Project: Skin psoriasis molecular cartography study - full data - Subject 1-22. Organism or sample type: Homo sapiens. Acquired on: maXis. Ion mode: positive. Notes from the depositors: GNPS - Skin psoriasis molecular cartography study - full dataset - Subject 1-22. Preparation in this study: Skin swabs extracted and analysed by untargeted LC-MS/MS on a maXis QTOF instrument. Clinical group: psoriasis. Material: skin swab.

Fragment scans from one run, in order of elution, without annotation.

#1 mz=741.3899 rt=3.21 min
{"m_z": [157.0863, 165.0617, 168.0349, 254.1556, 290.0662, 325.0471, 373.1300, 421.0758, 424.1597, 504.1544, 506.7145, 540.0178, 542.1539, 667.1994, 705.2184, 707.0541, 721.4388, 732.6700, 737.4229, 738.4371, 739.4453, 741.3878],
 "RelativeIntensity": [8, 14, 18, 12, 18, 15, 16, 11, 16, 20, 6, 15, 17, 15, 10, 33, 12, 10, 16, 63, 28, 1000]}

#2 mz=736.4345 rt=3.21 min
{"m_z": [89.0538, 129.0555, 173.0730, 199.1048, 237.0589, 287.1602, 288.9277, 307.1643, 310.1900, 336.6991, 409.1800, 419.0152, 587.3370, 603.2002, 623.0287, 632.3663, 634.1434, 679.4101, 719.4099, 720.3976, 720.4341, 736.4341],
 "RelativeIntensity": [150, 77, 120, 77, 73, 71, 132, 75, 118, 91, 124, 73, 144, 108, 106, 75, 94, 142, 232, 154, 79, 1000]}

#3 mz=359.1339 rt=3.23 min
{"m_z": [89.0517, 113.0576, 133.0889, 134.0895, 157.0810, 167.0771, 215.0603, 217.1121, 227.0831, 233.0673, 243.0575, 254.1348, 261.1486, 277.1048, 284.1517, 299.0971, 300.1216, 310.1927, 319.0467, 340.2069, 351.2054, 359.1306],
 "RelativeIntensity": [39, 36, 50, 48, 32, 41, 29, 28, 32, 82, 26, 38, 32, 33, 37, 29, 33, 28, 28, 28, 52, 1000]}

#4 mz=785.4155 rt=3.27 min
{"m_z": [158.0928, 167.0434, 168.0346, 288.1581, 301.0657, 396.2015, 403.1072, 416.2507, 448.8592, 480.9925, 494.0892, 553.3129, 587.9595, 610.6477, 613.1117, 627.8047, 700.2786, 722.0633, 781.4498, 782.4521, 785.4146],
 "RelativeIntensity": [68, 54, 27, 58, 37, 34, 24, 35, 27, 41, 44, 35, 79, 48, 59, 82, 40, 53, 36, 64, 1000]}

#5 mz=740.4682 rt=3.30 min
{"m_z": [89.0570, 117.0897, 133.0845, 175.0958, 177.1119, 203.0645, 221.1357, 314.8783, 327.1927, 329.0738, 396.0408, 529.3250, 551.2940, 587.8275, 621.4390, 690.1088, 723.4255, 724.4330, 736.4651, 738.4006, 738.4453, 740.4703],
 "RelativeIntensity": [356, 74, 214, 79, 186, 71, 60, 84, 71, 65, 68, 61, 71, 68, 120, 105, 107, 191, 81, 74, 86, 1000]}

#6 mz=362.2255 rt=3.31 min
{"m_z": [87.0464, 89.0584, 131.0704, 133.0860, 151.0433, 177.1093, 178.0142, 183.1012, 239.1465, 263.2002, 263.7298, 272.0631, 291.0473],
 "RelativeIntensity": [407, 1000, 139, 480, 121, 506, 69, 156, 446, 56, 69, 299, 255]}

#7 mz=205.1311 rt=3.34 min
{"m_z": [141.1058, 178.1198, 205.1331],
 "RelativeIntensity": [39, 176, 1000]}

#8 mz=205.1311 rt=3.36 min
{"m_z": [178.1188, 205.1292],
 "RelativeIntensity": [127, 1000]}

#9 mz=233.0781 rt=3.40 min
{"m_z": [86.0962, 118.0018, 175.1141, 187.0162, 209.0763, 210.9600, 233.0782],
 "RelativeIntensity": [81, 49, 26, 46, 30, 38, 1000]}

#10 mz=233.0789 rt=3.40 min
{"m_z": [86.0954, 91.0475, 170.1180, 177.0208, 217.1100, 233.0783],
 "RelativeIntensity": [31, 15, 18, 12, 14, 1000]}

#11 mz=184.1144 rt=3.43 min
{"m_z": [81.0679, 93.0322, 95.0184, 154.0621, 156.1388, 159.9712, 161.0915, 177.9790, 184.1159],
 "RelativeIntensity": [180, 173, 103, 124, 152, 129, 196, 224, 1000]}

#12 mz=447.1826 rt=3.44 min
{"m_z": [87.0422, 103.0385, 131.0639, 133.0902, 137.0641, 177.1136, 195.1170, 217.0928, 221.1454, 239.1599, 241.1074, 243.1034, 244.0978, 279.1286, 285.1589, 303.1367, 313.0826, 327.2134, 385.1667, 401.1734, 419.1463, 447.1816],
 "RelativeIntensity": [125, 57, 58, 86, 54, 57, 48, 76, 62, 110, 47, 63, 47, 46, 97, 53, 43, 43, 43, 80, 50, 1000]}

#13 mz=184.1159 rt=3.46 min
{"m_z": [126.0740, 127.0842, 144.0875, 145.1027, 156.1395, 157.1407, 159.9573, 161.1010, 162.0096, 162.0951, 163.1137, 179.1115, 179.8456, 181.1210, 184.1143],
 "RelativeIntensity": [57, 160, 187, 224, 169, 69, 97, 604, 230, 130, 456, 224, 48, 109, 1000]}

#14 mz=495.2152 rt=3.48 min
{"m_z": [95.0873, 109.0269, 126.0610, 131.0492, 139.0493, 151.0390, 185.0759, 222.1156, 251.1144, 281.1413, 297.1472, 313.0917, 333.1062, 339.1525, 350.1925, 363.0644, 451.0352, 473.0451, 475.0469, 477.1786, 493.2619, 495.2118],
 "RelativeIntensity": [90, 48, 73, 47, 110, 241, 91, 57, 52, 47, 110, 265, 51, 42, 51, 73, 48, 50, 35, 61, 60, 1000]}

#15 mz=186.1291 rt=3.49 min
{"m_z": [127.0939, 145.1009, 163.1156, 163.1602, 181.0655, 181.1211, 182.1305],
 "RelativeIntensity": [104, 261, 1000, 30, 91, 231, 71]}

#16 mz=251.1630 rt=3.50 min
{"m_z": [122.9841, 125.0263, 175.1301, 186.9256, 191.1024, 213.0094, 228.9656, 246.9244, 249.1571, 251.1625],
 "RelativeIntensity": [177, 165, 141, 156, 197, 182, 150, 174, 115, 1000]}

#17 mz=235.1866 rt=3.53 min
{"m_z": [86.0957, 87.0988, 172.0266, 191.0540, 194.9884, 218.0784, 228.9798, 230.9623, 230.9891],
 "RelativeIntensity": [1000, 57, 96, 55, 69, 84, 34, 108, 76]}

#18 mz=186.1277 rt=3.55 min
{"m_z": [163.0877, 163.1136, 163.9664, 164.1127, 181.1246, 182.1286, 186.1301],
 "RelativeIntensity": [45, 1000, 90, 150, 120, 237, 628]}

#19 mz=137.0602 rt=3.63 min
{"m_z": [91.0520, 93.0667, 137.0576],
 "RelativeIntensity": [491, 392, 1000]}

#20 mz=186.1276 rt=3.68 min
{"m_z": [89.0422, 121.0627, 124.0306, 127.0891, 139.1098, 145.1033, 163.1145, 169.1272, 181.1222, 182.1264],
 "RelativeIntensity": [255, 287, 291, 170, 138, 163, 1000, 209, 291, 174]}

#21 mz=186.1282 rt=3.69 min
{"m_z": [90.9762, 128.0911, 128.9495, 135.0860, 139.1129, 163.1141, 164.1157, 181.1255, 182.1295, 186.1305],
 "RelativeIntensity": [64, 57, 33, 37, 59, 1000, 41, 209, 28, 810]}

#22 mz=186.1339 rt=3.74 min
{"m_z": [79.0191, 89.0383, 124.0822, 127.0938, 145.1025, 163.1143, 164.1205, 181.1195, 186.1306],
 "RelativeIntensity": [90, 73, 99, 148, 284, 1000, 105, 193, 744]}

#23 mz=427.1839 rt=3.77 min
{"m_z": [95.0488, 98.0565, 113.0747, 133.0879, 137.0612, 168.0300, 179.0685, 234.1076, 239.1383, 249.1183, 250.1258, 279.0268, 291.1333, 292.1306, 295.1510, 322.8895, 323.1890, 351.2228, 353.2235, 375.8794, 427.1816],
 "RelativeIntensity": [54, 185, 254, 192, 808, 150, 446, 161, 350, 592, 154, 185, 373, 273, 285, 204, 165, 208, 200, 185, 1000]}

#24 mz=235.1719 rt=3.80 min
{"m_z": [86.0944, 125.0283, 210.9562, 217.0793],
 "RelativeIntensity": [1000, 219, 175, 103]}

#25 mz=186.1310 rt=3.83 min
{"m_z": [75.0239, 89.0410, 123.1235, 128.0932, 145.1105, 162.0992, 163.1144, 164.1132, 165.1201, 181.1258, 181.9461, 186.1308],
 "RelativeIntensity": [61, 74, 84, 62, 56, 72, 1000, 140, 37, 204, 21, 796]}

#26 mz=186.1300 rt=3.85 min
{"m_z": [97.0415, 120.0443, 127.0951, 133.1048, 145.1032, 146.1081, 162.0078, 162.8498, 163.1142, 163.9977, 164.1128, 177.0214, 181.1258, 181.9495, 186.1299],
 "RelativeIntensity": [54, 75, 104, 86, 273, 93, 85, 96, 959, 80, 189, 31, 603, 57, 1000]}

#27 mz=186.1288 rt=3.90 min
{"m_z": [75.0193, 80.9972, 93.0341, 97.0981, 107.0515, 117.0761, 124.1217, 125.0359, 127.0893, 128.0948, 128.9557, 145.1087, 146.1060, 163.0878, 163.1148, 164.1166, 165.1151, 181.0176, 181.1258, 182.1275, 183.1173, 186.1296],
 "RelativeIntensity": [83, 70, 67, 72, 54, 49, 63, 78, 128, 67, 69, 112, 51, 63, 1000, 158, 56, 41, 445, 43, 42, 984]}

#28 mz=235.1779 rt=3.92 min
{"m_z": [86.0961, 87.0208, 101.0586, 173.1135, 200.0391, 207.0347, 230.0023, 235.1800],
 "RelativeIntensity": [202, 7, 28, 25, 21, 17, 14, 1000]}

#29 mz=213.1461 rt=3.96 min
{"m_z": [137.0926, 143.9978, 181.1194, 185.0184, 213.1449],
 "RelativeIntensity": [35, 62, 88, 98, 1000]}

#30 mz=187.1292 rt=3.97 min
{"m_z": [75.0250, 77.0055, 93.0329, 125.0578, 127.0933, 145.1080, 153.1243, 163.0799, 163.1165, 164.1158, 167.0316, 169.0507, 176.0237, 181.1251, 187.1294],
 "RelativeIntensity": [174, 171, 152, 122, 169, 196, 139, 166, 1000, 249, 103, 137, 90, 743, 174]}
